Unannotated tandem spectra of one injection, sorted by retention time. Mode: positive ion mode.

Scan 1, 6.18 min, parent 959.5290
picco 147.066 int. 9, picco 173.147 int. 10,
picco 181.123 int. 8, picco 191.170 int. 5,
picco 191.180 int. 21, picco 191.192 int. 6,
picco 249.182 int. 5, picco 403.348 int. 9,
picco 421.348 int. 15, picco 439.359 int. 77,
picco 440.354 int. 23, picco 440.375 int. 24,
picco 455.352 int. 7, picco 457.366 int. 100,
picco 458.364 int. 20, picco 458.386 int. 10,
picco 475.373 int. 37, picco 485.288 int. 6,
picco 597.364 int. 8, picco 597.393 int. 7,
picco 615.372 int. 12, picco 615.394 int. 41,
picco 616.393 int. 8, picco 621.430 int. 5,
picco 633.370 int. 5, picco 633.402 int. 14,
picco 633.425 int. 12, picco 634.402 int. 12,
picco 637.437 int. 5, picco 639.252 int. 5,
picco 651.390 int. 7, picco 651.410 int. 6,
picco 652.414 int. 6, picco 740.409 int. 6,
picco 813.466 int. 9, picco 814.461 int. 7

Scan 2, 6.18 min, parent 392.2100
picco 88.040 int. 16, picco 107.088 int. 44,
picco 125.101 int. 23, picco 128.065 int. 29,
picco 134.060 int. 15, picco 138.136 int. 16,
picco 147.126 int. 19, picco 159.124 int. 19,
picco 171.110 int. 15, picco 222.947 int. 14,
picco 224.095 int. 39, picco 229.130 int. 17,
picco 229.192 int. 14, picco 255.117 int. 16,
picco 257.103 int. 16, picco 277.064 int. 16,
picco 286.166 int. 15, picco 287.185 int. 34,
picco 292.054 int. 15, picco 293.175 int. 14,
picco 293.226 int. 43, picco 304.102 int. 16,
picco 315.190 int. 17, picco 317.198 int. 17,
picco 331.191 int. 15, picco 333.204 int. 14,
picco 335.180 int. 29, picco 348.294 int. 13,
picco 351.201 int. 15, picco 356.278 int. 15,
picco 358.169 int. 15, picco 374.234 int. 26,
picco 375.208 int. 15, picco 375.298 int. 15,
picco 392.204 int. 26, picco 392.216 int. 100

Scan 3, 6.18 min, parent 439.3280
picco 95.086 int. 39, picco 111.123 int. 39,
picco 114.090 int. 29, picco 119.086 int. 29,
picco 121.104 int. 43, picco 125.102 int. 45,
picco 133.105 int. 41, picco 147.120 int. 67,
picco 149.132 int. 58, picco 175.137 int. 24,
picco 175.148 int. 36, picco 177.163 int. 61,
picco 189.167 int. 64, picco 193.048 int. 30,
picco 203.184 int. 27, picco 211.159 int. 24,
picco 221.186 int. 45, picco 227.121 int. 30,
picco 227.175 int. 25, picco 229.044 int. 47,
picco 229.208 int. 35, picco 249.116 int. 39,
picco 249.192 int. 33, picco 261.161 int. 51,
picco 293.223 int. 27, picco 303.228 int. 31,
picco 334.255 int. 28, picco 351.225 int. 44,
picco 351.268 int. 24, picco 355.270 int. 47,
picco 381.214 int. 25, picco 421.128 int. 26,
picco 421.345 int. 100, picco 421.358 int. 32,
picco 422.244 int. 26, picco 422.345 int. 63

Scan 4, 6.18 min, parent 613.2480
picco 95.084 int. 55, picco 108.080 int. 59,
picco 248.143 int. 49, picco 252.202 int. 56,
picco 271.139 int. 86, picco 325.116 int. 64,
picco 337.119 int. 98, picco 337.137 int. 45,
picco 341.127 int. 37, picco 360.807 int. 53,
picco 405.181 int. 47, picco 426.206 int. 51,
picco 432.358 int. 47, picco 437.337 int. 59,
picco 439.242 int. 41, picco 439.891 int. 37,
picco 448.188 int. 53, picco 449.200 int. 41,
picco 450.212 int. 37, picco 451.207 int. 52,
picco 465.262 int. 41, picco 470.660 int. 43,
picco 477.197 int. 100, picco 478.211 int. 92,
picco 486.256 int. 39, picco 490.220 int. 58,
picco 493.119 int. 41, picco 534.283 int. 51,
picco 568.268 int. 84, picco 569.363 int. 39,
picco 595.155 int. 41, picco 595.255 int. 48,
picco 596.219 int. 43, picco 596.236 int. 57,
picco 596.275 int. 45, picco 613.253 int. 84

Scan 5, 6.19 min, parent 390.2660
picco 100.079 int. 11, picco 104.113 int. 19,
picco 123.083 int. 12, picco 127.118 int. 13,
picco 137.064 int. 11, picco 151.115 int. 13,
picco 158.101 int. 14, picco 188.150 int. 11,
picco 193.084 int. 14, picco 217.168 int. 13,
picco 252.165 int. 10, picco 259.153 int. 11,
picco 261.110 int. 13, picco 262.207 int. 14,
picco 262.216 int. 53, picco 262.228 int. 26,
picco 263.227 int. 13, picco 273.192 int. 10,
picco 283.053 int. 10, picco 291.134 int. 16,
picco 293.221 int. 13, picco 303.202 int. 15,
picco 308.209 int. 21, picco 308.224 int. 12,
picco 321.236 int. 11, picco 323.246 int. 12,
picco 344.292 int. 100, picco 344.316 int. 14,
picco 345.290 int. 20, picco 372.231 int. 12,
picco 373.068 int. 11, picco 373.079 int. 11,
picco 373.114 int. 11, picco 373.191 int. 12,
picco 373.246 int. 25, picco 373.304 int. 11

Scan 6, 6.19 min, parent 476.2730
picco 136.088 int. 4, picco 162.067 int. 2,
picco 173.098 int. 2, picco 196.174 int. 2,
picco 207.064 int. 2, picco 210.148 int. 4,
picco 219.066 int. 3, picco 237.135 int. 2,
picco 249.081 int. 3, picco 251.052 int. 3,
picco 253.050 int. 5, picco 258.087 int. 2,
picco 262.156 int. 3, picco 324.766 int. 4,
picco 332.206 int. 2, picco 332.231 int. 3,
picco 338.029 int. 2, picco 357.211 int. 2,
picco 368.265 int. 4, picco 375.249 int. 3,
picco 377.198 int. 5, picco 386.269 int. 2,
picco 387.241 int. 2, picco 387.259 int. 8,
picco 389.237 int. 3, picco 401.176 int. 2,
picco 406.265 int. 5, picco 406.724 int. 7,
picco 416.262 int. 2, picco 432.303 int. 3,
picco 433.327 int. 4, picco 433.343 int. 2,
picco 436.202 int. 3, picco 458.291 int. 100,
picco 459.293 int. 19, picco 459.319 int. 6

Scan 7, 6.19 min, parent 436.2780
picco 81.069 int. 21, picco 90.059 int. 45,
picco 93.069 int. 30, picco 109.102 int. 46,
picco 121.100 int. 29, picco 137.095 int. 19,
picco 149.104 int. 21, picco 159.114 int. 33,
picco 161.095 int. 21, picco 165.136 int. 27,
picco 191.138 int. 23, picco 191.146 int. 31,
picco 196.181 int. 25, picco 200.156 int. 24,
picco 209.127 int. 25, picco 231.184 int. 46,
picco 255.216 int. 37, picco 275.136 int. 19,
picco 277.193 int. 22, picco 281.201 int. 28,
picco 287.124 int. 25, picco 296.224 int. 20,
picco 301.158 int. 19, picco 311.233 int. 29,
picco 311.248 int. 22, picco 321.185 int. 22,
picco 326.296 int. 25, picco 329.240 int. 57,
picco 329.256 int. 60, picco 330.253 int. 25,
picco 339.247 int. 20, picco 401.321 int. 23,
picco 407.358 int. 21, picco 418.306 int. 25,
picco 420.220 int. 21, picco 436.275 int. 100

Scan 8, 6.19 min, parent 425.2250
picco 82.066 int. 35, picco 95.078 int. 38,
picco 95.088 int. 33, picco 100.099 int. 28,
picco 107.051 int. 28, picco 114.089 int. 32,
picco 114.098 int. 100, picco 120.083 int. 84,
picco 126.130 int. 36, picco 128.066 int. 30,
picco 133.089 int. 41, picco 135.113 int. 31,
picco 142.062 int. 26, picco 147.118 int. 45,
picco 149.136 int. 56, picco 162.106 int. 25,
picco 189.069 int. 32, picco 209.115 int. 36,
picco 211.095 int. 36, picco 228.027 int. 28,
picco 239.065 int. 30, picco 240.199 int. 36,
picco 247.108 int. 29, picco 258.095 int. 28,
picco 272.091 int. 28, picco 277.077 int. 25,
picco 282.133 int. 30, picco 308.246 int. 46,
picco 317.058 int. 26, picco 324.227 int. 39,
picco 353.288 int. 37, picco 364.168 int. 48,
picco 365.235 int. 58, picco 382.162 int. 31,
picco 407.326 int. 37, picco 407.364 int. 51

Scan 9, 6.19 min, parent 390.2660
picco 95.076 int. 6, picco 114.095 int. 10,
picco 123.083 int. 8, picco 127.992 int. 6,
picco 145.074 int. 8, picco 152.110 int. 6,
picco 191.147 int. 15, picco 207.102 int. 6,
picco 220.071 int. 7, picco 233.083 int. 6,
picco 245.175 int. 12, picco 253.106 int. 6,
picco 259.187 int. 6, picco 262.215 int. 16,
picco 268.722 int. 6, picco 277.079 int. 8,
picco 290.074 int. 6, picco 291.166 int. 7,
picco 292.172 int. 9, picco 292.234 int. 21,
picco 303.175 int. 6, picco 308.220 int. 15,
picco 308.238 int. 12, picco 309.199 int. 6,
picco 309.240 int. 10, picco 314.223 int. 8,
picco 331.152 int. 7, picco 333.183 int. 30,
picco 339.281 int. 6, picco 344.280 int. 6,
picco 344.301 int. 51, picco 345.297 int. 17,
picco 372.228 int. 12, picco 373.155 int. 11,
picco 373.201 int. 16, picco 390.261 int. 100

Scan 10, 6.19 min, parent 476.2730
picco 108.087 int. 6, picco 120.088 int. 3,
picco 133.088 int. 3, picco 167.116 int. 2,
picco 231.143 int. 2, picco 252.236 int. 4,
picco 253.048 int. 3, picco 254.201 int. 2,
picco 266.210 int. 4, picco 297.111 int. 3,
picco 299.171 int. 2, picco 323.094 int. 3,
picco 330.250 int. 2, picco 365.175 int. 3,
picco 368.248 int. 3, picco 387.254 int. 14,
picco 388.262 int. 4, picco 389.149 int. 4,
picco 405.259 int. 2, picco 422.177 int. 2,
picco 432.094 int. 3, picco 458.291 int. 100,
picco 459.238 int. 4, picco 459.289 int. 18,
picco 467.235 int. 3, picco 469.244 int. 3

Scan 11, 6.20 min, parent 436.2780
picco 69.075 int. 19, picco 108.097 int. 30,
picco 112.123 int. 29, picco 115.097 int. 16,
picco 117.073 int. 20, picco 119.090 int. 34,
picco 125.062 int. 20, picco 133.098 int. 25,
picco 141.056 int. 17, picco 165.136 int. 40,
picco 175.149 int. 20, picco 189.164 int. 18,
picco 191.144 int. 42, picco 191.181 int. 25,
picco 203.143 int. 32, picco 203.189 int. 24,
picco 206.092 int. 16, picco 208.137 int. 29,
picco 227.175 int. 17, picco 243.174 int. 19,
picco 247.174 int. 29, picco 290.224 int. 31,
picco 296.245 int. 17, picco 305.184 int. 22,
picco 307.164 int. 25, picco 311.243 int. 25,
picco 329.249 int. 100, picco 340.191 int. 22,
picco 348.228 int. 18, picco 374.207 int. 18,
picco 390.151 int. 16, picco 396.188 int. 24,
picco 396.244 int. 18, picco 398.277 int. 21,
picco 419.271 int. 32, picco 419.342 int. 36

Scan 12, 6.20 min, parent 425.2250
picco 61.031 int. 35, picco 99.084 int. 43,
picco 114.091 int. 79, picco 123.077 int. 37,
picco 133.070 int. 51, picco 147.091 int. 57,
picco 148.121 int. 38, picco 159.125 int. 65,
picco 161.138 int. 51, picco 175.147 int. 49,
picco 177.176 int. 62, picco 179.070 int. 59,
picco 186.027 int. 50, picco 192.188 int. 60,
picco 196.171 int. 40, picco 214.182 int. 52,
picco 217.062 int. 62, picco 249.096 int. 31,
picco 258.197 int. 34, picco 263.111 int. 47,
picco 263.128 int. 45, picco 265.238 int. 67,
picco 267.198 int. 53, picco 276.734 int. 60,
picco 293.172 int. 42, picco 299.874 int. 39,
picco 301.089 int. 34, picco 304.177 int. 33,
picco 325.209 int. 42, picco 337.129 int. 35,
picco 343.210 int. 37, picco 382.158 int. 80,
picco 382.212 int. 34, picco 385.164 int. 38,
picco 407.169 int. 68, picco 407.291 int. 100

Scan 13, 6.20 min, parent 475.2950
picco 100.114 int. 16, picco 114.091 int. 17,
picco 147.078 int. 12, picco 161.989 int. 13,
picco 181.062 int. 11, picco 187.106 int. 12,
picco 192.134 int. 12, picco 195.112 int. 11,
picco 200.155 int. 11, picco 228.157 int. 13,
picco 241.193 int. 11, picco 248.170 int. 12,
picco 248.722 int. 17, picco 262.127 int. 11,
picco 265.107 int. 17, picco 274.711 int. 12,
picco 290.205 int. 14, picco 291.117 int. 14,
picco 297.694 int. 15, picco 312.205 int. 12,
picco 328.163 int. 13, picco 341.783 int. 12,
picco 354.855 int. 12, picco 359.291 int. 12,
picco 375.243 int. 14, picco 387.301 int. 13,
picco 395.171 int. 20, picco 403.107 int. 25,
picco 411.320 int. 12, picco 415.225 int. 17,
picco 419.671 int. 20, picco 439.369 int. 19,
picco 445.301 int. 11, picco 458.142 int. 27,
picco 458.225 int. 20, picco 458.290 int. 100

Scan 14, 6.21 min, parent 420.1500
picco 87.009 int. 11, picco 129.055 int. 20,
picco 145.116 int. 9, picco 147.121 int. 11,
picco 149.022 int. 19, picco 149.060 int. 9,
picco 149.133 int. 16, picco 151.033 int. 10,
picco 157.047 int. 12, picco 157.082 int. 17,
picco 157.092 int. 19, picco 175.084 int. 9,
picco 189.053 int. 10, picco 197.052 int. 10,
picco 207.066 int. 42, picco 207.144 int. 9,
picco 215.094 int. 100, picco 220.183 int. 11,
picco 222.200 int. 9, picco 251.135 int. 21,
picco 265.106 int. 19, picco 279.213 int. 11,
picco 291.091 int. 24, picco 305.103 int. 58,
picco 344.253 int. 14, picco 351.247 int. 10,
picco 359.326 int. 12, picco 360.092 int. 15,
picco 363.134 int. 9, picco 363.176 int. 9,
picco 396.345 int. 14, picco 402.143 int. 12,
picco 402.162 int. 18, picco 402.178 int. 15,
picco 403.266 int. 11, picco 403.296 int. 14

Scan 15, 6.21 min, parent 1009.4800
picco 328.188 int. 20, picco 369.029 int. 31,
picco 407.223 int. 29, picco 441.380 int. 22,
picco 485.238 int. 23, picco 531.218 int. 100,
picco 533.225 int. 20, picco 537.111 int. 26,
picco 599.403 int. 20, picco 609.484 int. 23,
picco 617.411 int. 36, picco 636.190 int. 36,
picco 671.366 int. 22, picco 671.406 int. 46,
picco 682.105 int. 28, picco 683.357 int. 45,
picco 687.975 int. 20, picco 695.769 int. 27,
picco 719.193 int. 25, picco 722.315 int. 74,
picco 771.460 int. 26, picco 820.305 int. 39,
picco 836.957 int. 35, picco 841.181 int. 22,
picco 844.163 int. 21, picco 845.796 int. 21,
picco 854.852 int. 41, picco 920.142 int. 29,
picco 921.225 int. 26, picco 931.480 int. 20,
picco 952.366 int. 21, picco 960.523 int. 47,
picco 966.371 int. 20, picco 979.311 int. 20,
picco 1001.300 int. 25, picco 1002.082 int. 20

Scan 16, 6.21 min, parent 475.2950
picco 113.107 int. 28, picco 115.097 int. 34,
picco 118.087 int. 45, picco 128.069 int. 25,
picco 135.089 int. 32, picco 139.122 int. 29,
picco 149.020 int. 40, picco 149.097 int. 26,
picco 161.058 int. 21, picco 161.130 int. 31,
picco 175.041 int. 30, picco 179.106 int. 26,
picco 187.046 int. 22, picco 194.160 int. 31,
picco 207.109 int. 32, picco 265.108 int. 81,
picco 266.092 int. 23, picco 274.048 int. 25,
picco 299.145 int. 30, picco 310.087 int. 29,
picco 343.133 int. 21, picco 344.187 int. 25,
picco 349.208 int. 23, picco 357.163 int. 22,
picco 379.307 int. 45, picco 394.136 int. 51,
picco 405.262 int. 27, picco 413.236 int. 46,
picco 431.130 int. 26, picco 457.055 int. 66,
picco 457.224 int. 34, picco 457.260 int. 22,
picco 457.290 int. 23, picco 457.305 int. 22,
picco 457.339 int. 28, picco 458.291 int. 100

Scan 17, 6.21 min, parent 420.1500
picco 87.047 int. 23, picco 91.052 int. 23,
picco 114.090 int. 42, picco 115.093 int. 22,
picco 127.062 int. 25, picco 129.061 int. 25,
picco 149.024 int. 36, picco 149.070 int. 19,
picco 157.055 int. 77, picco 157.078 int. 58,
picco 157.084 int. 27, picco 173.132 int. 20,
picco 189.054 int. 27, picco 201.168 int. 27,
picco 203.163 int. 36, picco 205.093 int. 28,
picco 207.068 int. 21, picco 215.094 int. 71,
picco 215.106 int. 23, picco 216.036 int. 18,
picco 219.022 int. 17, picco 238.199 int. 20,
picco 240.061 int. 23, picco 243.158 int. 58,
picco 269.171 int. 23, picco 295.250 int. 22,
picco 297.051 int. 17, picco 305.098 int. 100,
picco 305.112 int. 26, picco 315.210 int. 17,
picco 316.173 int. 27, picco 321.183 int. 26,
picco 339.162 int. 17, picco 381.142 int. 38,
picco 402.158 int. 25, picco 402.172 int. 86

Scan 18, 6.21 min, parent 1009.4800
picco 178.086 int. 36, picco 320.110 int. 65,
picco 355.166 int. 39, picco 509.368 int. 41,
picco 510.164 int. 36, picco 529.717 int. 48,
picco 535.321 int. 48, picco 537.130 int. 43,
picco 583.725 int. 77, picco 610.234 int. 74,
picco 629.318 int. 36, picco 666.297 int. 43,
picco 671.344 int. 64, picco 672.392 int. 38,
picco 700.180 int. 39, picco 713.287 int. 39,
picco 736.277 int. 39, picco 773.900 int. 42,
picco 800.434 int. 64, picco 814.371 int. 45,
picco 822.989 int. 58, picco 832.208 int. 41,
picco 849.451 int. 39, picco 851.897 int. 43,
picco 857.135 int. 83, picco 878.677 int. 42,
picco 886.277 int. 48, picco 923.793 int. 48,
picco 938.432 int. 100, picco 952.108 int. 45,
picco 961.399 int. 62, picco 963.461 int. 41,
picco 965.883 int. 68, picco 974.328 int. 52,
picco 990.428 int. 38

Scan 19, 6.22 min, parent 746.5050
picco 85.033 int. 2, picco 144.080 int. 2,
picco 211.158 int. 1, picco 219.180 int. 2,
picco 220.116 int. 1, picco 227.139 int. 1,
picco 250.195 int. 1, picco 267.109 int. 2,
picco 311.211 int. 1, picco 353.185 int. 2,
picco 397.301 int. 4, picco 414.319 int. 1,
picco 441.370 int. 2, picco 469.322 int. 2,
picco 553.866 int. 3, picco 564.375 int. 1,
picco 575.279 int. 2, picco 578.286 int. 1,
picco 619.083 int. 2, picco 631.327 int. 1,
picco 635.294 int. 1, picco 647.305 int. 1,
picco 648.717 int. 1, picco 659.915 int. 1,
picco 673.796 int. 1, picco 692.642 int. 1,
picco 697.252 int. 1, picco 714.322 int. 1,
picco 729.384 int. 1, picco 730.335 int. 1,
picco 739.030 int. 1, picco 746.513 int. 100

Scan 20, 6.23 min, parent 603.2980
picco 126.093 int. 2, picco 187.135 int. 3,
picco 197.020 int. 2, picco 228.169 int. 3,
picco 263.185 int. 2, picco 288.681 int. 2,
picco 290.120 int. 5, picco 310.114 int. 3,
picco 339.195 int. 3, picco 355.170 int. 2,
picco 375.203 int. 2, picco 379.303 int. 2,
picco 384.099 int. 2, picco 390.666 int. 3,
picco 400.179 int. 3, picco 421.194 int. 3,
picco 434.200 int. 4, picco 434.222 int. 8,
picco 474.737 int. 2, picco 492.161 int. 2,
picco 501.253 int. 2, picco 530.292 int. 2,
picco 548.088 int. 6, picco 552.735 int. 5,
picco 556.063 int. 2, picco 567.225 int. 2,
picco 571.290 int. 100, picco 572.289 int. 15,
picco 586.314 int. 3, picco 586.355 int. 5,
picco 586.430 int. 2, picco 591.143 int. 7,
picco 594.743 int. 3

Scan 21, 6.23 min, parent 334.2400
picco 79.055 int. 35, picco 81.072 int. 32,
picco 95.087 int. 60, picco 96.077 int. 30,
picco 108.084 int. 80, picco 112.108 int. 38,
picco 112.114 int. 63, picco 123.081 int. 30,
picco 131.085 int. 52, picco 133.102 int. 52,
picco 135.081 int. 88, picco 135.095 int. 40,
picco 135.114 int. 73, picco 135.125 int. 33,
picco 138.127 int. 31, picco 145.107 int. 65,
picco 157.104 int. 33, picco 159.118 int. 100,
picco 162.130 int. 31, picco 169.106 int. 36,
picco 171.112 int. 77, picco 172.110 int. 45,
picco 175.116 int. 41, picco 175.151 int. 30,
picco 177.132 int. 35, picco 182.092 int. 37,
picco 191.170 int. 48, picco 199.152 int. 37,
picco 207.044 int. 36, picco 217.165 int. 35,
picco 277.140 int. 63, picco 279.070 int. 58,
picco 299.180 int. 32, picco 316.270 int. 61,
picco 317.231 int. 39, picco 320.074 int. 33

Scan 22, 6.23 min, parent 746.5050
picco 127.044 int. 2, picco 166.093 int. 2,
picco 265.077 int. 3, picco 358.160 int. 2,
picco 371.228 int. 3, picco 389.175 int. 2,
picco 410.257 int. 4, picco 458.229 int. 2,
picco 527.313 int. 4, picco 552.389 int. 3,
picco 553.073 int. 2, picco 570.294 int. 2,
picco 585.058 int. 2, picco 641.274 int. 2,
picco 646.229 int. 2, picco 658.668 int. 2,
picco 661.221 int. 2, picco 667.153 int. 2,
picco 679.887 int. 3, picco 707.709 int. 2,
picco 711.717 int. 2, picco 716.349 int. 2,
picco 721.510 int. 2, picco 724.243 int. 2,
picco 746.500 int. 100

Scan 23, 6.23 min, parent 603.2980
picco 85.073 int. 3, picco 130.123 int. 3,
picco 139.080 int. 4, picco 165.174 int. 3,
picco 174.145 int. 2, picco 181.092 int. 3,
picco 186.063 int. 5, picco 193.167 int. 4,
picco 197.135 int. 2, picco 207.070 int. 3,
picco 229.055 int. 3, picco 231.183 int. 3,
picco 253.089 int. 2, picco 263.178 int. 3,
picco 284.225 int. 3, picco 300.116 int. 2,
picco 303.138 int. 3, picco 307.303 int. 2,
picco 331.197 int. 2, picco 403.192 int. 2,
picco 408.266 int. 4, picco 410.318 int. 3,
picco 414.326 int. 4, picco 416.193 int. 2,
picco 420.272 int. 7, picco 434.209 int. 10,
picco 446.153 int. 2, picco 522.214 int. 3,
picco 537.922 int. 3, picco 543.306 int. 3,
picco 571.296 int. 100, picco 572.294 int. 41,
picco 580.884 int. 2, picco 584.273 int. 2,
picco 585.371 int. 2, picco 603.304 int. 22

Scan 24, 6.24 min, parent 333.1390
picco 97.034 int. 34, picco 105.067 int. 53,
picco 105.073 int. 39, picco 109.076 int. 34,
picco 114.089 int. 34, picco 123.122 int. 84,
picco 131.092 int. 64, picco 137.064 int. 35,
picco 149.997 int. 36, picco 159.071 int. 34,
picco 162.075 int. 38, picco 162.091 int. 36,
picco 163.051 int. 38, picco 173.137 int. 79,
picco 175.157 int. 100, picco 179.120 int. 34,
picco 184.075 int. 47, picco 191.082 int. 39,
picco 192.074 int. 45, picco 214.091 int. 58,
picco 231.098 int. 47, picco 231.111 int. 34,
picco 231.138 int. 53, picco 231.183 int. 45,
picco 232.129 int. 57, picco 234.042 int. 39,
picco 241.084 int. 89, picco 251.152 int. 78,
picco 251.180 int. 92, picco 252.194 int. 45,
picco 260.199 int. 36, picco 265.057 int. 78,
picco 274.147 int. 58, picco 289.180 int. 49,
picco 291.109 int. 54, picco 300.732 int. 64

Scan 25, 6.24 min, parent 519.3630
picco 104.109 int. 54, picco 114.091 int. 100,
picco 196.171 int. 70, picco 202.088 int. 83,
picco 210.152 int. 56, picco 210.170 int. 43,
picco 231.134 int. 70, picco 241.151 int. 39,
picco 265.112 int. 52, picco 273.129 int. 48,
picco 297.905 int. 41, picco 303.050 int. 90,
picco 322.162 int. 39, picco 322.257 int. 47,
picco 323.238 int. 39, picco 327.101 int. 70,
picco 335.101 int. 53, picco 336.224 int. 54,
picco 337.211 int. 42, picco 387.174 int. 51,
picco 417.212 int. 58, picco 417.860 int. 87,
picco 431.848 int. 49, picco 439.370 int. 44,
picco 469.263 int. 87, picco 474.407 int. 54,
picco 485.104 int. 42, picco 502.306 int. 92,
picco 505.379 int. 60

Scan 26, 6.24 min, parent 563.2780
picco 167.076 int. 27, picco 182.103 int. 26,
picco 207.068 int. 100, picco 215.038 int. 23,
picco 228.165 int. 36, picco 231.190 int. 21,
picco 244.185 int. 23, picco 295.123 int. 21,
picco 309.268 int. 29, picco 317.189 int. 26,
picco 322.130 int. 23, picco 363.116 int. 30,
picco 365.171 int. 19, picco 374.275 int. 26,
picco 378.116 int. 61, picco 383.201 int. 20,
picco 391.249 int. 25, picco 391.298 int. 47,
picco 402.195 int. 23, picco 412.246 int. 30,
picco 420.937 int. 34, picco 435.123 int. 24,
picco 444.174 int. 23, picco 447.233 int. 26,
picco 457.327 int. 34, picco 462.232 int. 24,
picco 467.117 int. 20, picco 479.171 int. 30,
picco 489.232 int. 31, picco 515.176 int. 43,
picco 515.201 int. 82, picco 528.274 int. 20,
picco 532.251 int. 26, picco 536.405 int. 24,
picco 539.957 int. 37, picco 546.224 int. 30

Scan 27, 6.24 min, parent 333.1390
picco 79.061 int. 62, picco 91.057 int. 26,
picco 95.086 int. 23, picco 97.067 int. 43,
picco 104.053 int. 27, picco 124.042 int. 27,
picco 124.127 int. 22, picco 129.061 int. 36,
picco 135.100 int. 28, picco 137.063 int. 45,
picco 149.029 int. 100, picco 164.070 int. 24,
picco 166.060 int. 60, picco 172.082 int. 22,
picco 172.117 int. 36, picco 179.071 int. 26,
picco 182.162 int. 36, picco 192.149 int. 52,
picco 193.082 int. 22, picco 195.076 int. 29,
picco 214.183 int. 29, picco 216.083 int. 28,
picco 223.147 int. 30, picco 230.203 int. 24,
picco 233.099 int. 22, picco 234.155 int. 39,
picco 239.120 int. 26, picco 247.165 int. 36,
picco 251.093 int. 31, picco 256.122 int. 37,
picco 261.195 int. 31, picco 262.070 int. 28,
picco 271.170 int. 56, picco 273.959 int. 64,
picco 274.139 int. 35, picco 315.155 int. 22

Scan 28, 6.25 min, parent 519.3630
picco 110.056 int. 39, picco 159.125 int. 43,
picco 177.094 int. 49, picco 210.151 int. 100,
picco 231.073 int. 61, picco 248.162 int. 48,
picco 268.719 int. 69, picco 279.200 int. 47,
picco 281.105 int. 38, picco 291.192 int. 61,
picco 298.102 int. 63, picco 315.198 int. 41,
picco 341.240 int. 60, picco 343.958 int. 70,
picco 375.192 int. 64, picco 376.969 int. 55,
picco 397.317 int. 60, picco 410.743 int. 54,
picco 413.808 int. 47, picco 415.966 int. 50,
picco 434.666 int. 47, picco 437.841 int. 53,
picco 438.259 int. 38, picco 446.367 int. 50,
picco 453.353 int. 47, picco 459.229 int. 43,
picco 465.878 int. 40, picco 473.196 int. 41,
picco 483.301 int. 39, picco 484.119 int. 50,
picco 502.359 int. 60

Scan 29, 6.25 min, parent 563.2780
picco 133.107 int. 17, picco 149.020 int. 33,
picco 149.031 int. 22, picco 166.125 int. 28,
picco 192.163 int. 15, picco 207.070 int. 34,
picco 229.045 int. 16, picco 229.128 int. 17,
picco 247.167 int. 15, picco 273.191 int. 16,
picco 282.155 int. 22, picco 294.157 int. 22,
picco 309.255 int. 15, picco 339.118 int. 17,
picco 351.242 int. 43, picco 378.101 int. 34,
picco 378.116 int. 38, picco 401.162 int. 31,
picco 403.782 int. 17, picco 411.309 int. 19,
picco 427.073 int. 21, picco 439.839 int. 20,
picco 441.819 int. 18, picco 455.371 int. 18,
picco 457.220 int. 25, picco 475.295 int. 20,
picco 487.660 int. 20, picco 502.256 int. 18,
picco 502.669 int. 15, picco 519.260 int. 16,
picco 520.416 int. 21, picco 532.818 int. 19,
picco 546.283 int. 24, picco 546.309 int. 17,
picco 547.331 int. 20, picco 563.274 int. 100

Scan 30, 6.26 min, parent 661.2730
picco 148.077 int. 6, picco 149.085 int. 5,
picco 162.059 int. 4, picco 166.087 int. 40,
picco 271.145 int. 100, picco 272.154 int. 7,
picco 289.152 int. 8, picco 315.136 int. 15,
picco 329.152 int. 7, picco 331.132 int. 32,
picco 341.112 int. 15, picco 341.131 int. 7,
picco 347.158 int. 5, picco 359.122 int. 4,
picco 448.191 int. 24, picco 462.207 int. 7,
picco 464.188 int. 18, picco 465.179 int. 8,
picco 465.208 int. 4, picco 466.204 int. 4,
picco 467.217 int. 4, picco 506.190 int. 7,
picco 535.190 int. 4, picco 538.214 int. 7,
picco 551.235 int. 5, picco 569.247 int. 7,
picco 587.255 int. 17, picco 588.265 int. 14,
picco 611.252 int. 12, picco 611.280 int. 4,
picco 612.252 int. 9, picco 629.257 int. 13,
picco 629.278 int. 7, picco 630.269 int. 8,
picco 643.292 int. 4, picco 661.272 int. 6

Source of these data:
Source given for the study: cover crops
Preparation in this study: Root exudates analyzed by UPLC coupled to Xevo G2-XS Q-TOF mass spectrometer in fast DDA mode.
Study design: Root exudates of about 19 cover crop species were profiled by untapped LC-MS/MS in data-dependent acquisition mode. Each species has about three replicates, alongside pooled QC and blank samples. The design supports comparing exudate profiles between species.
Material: root exudate
Study: CoverCrop RootExudates LCMS/MS DDA
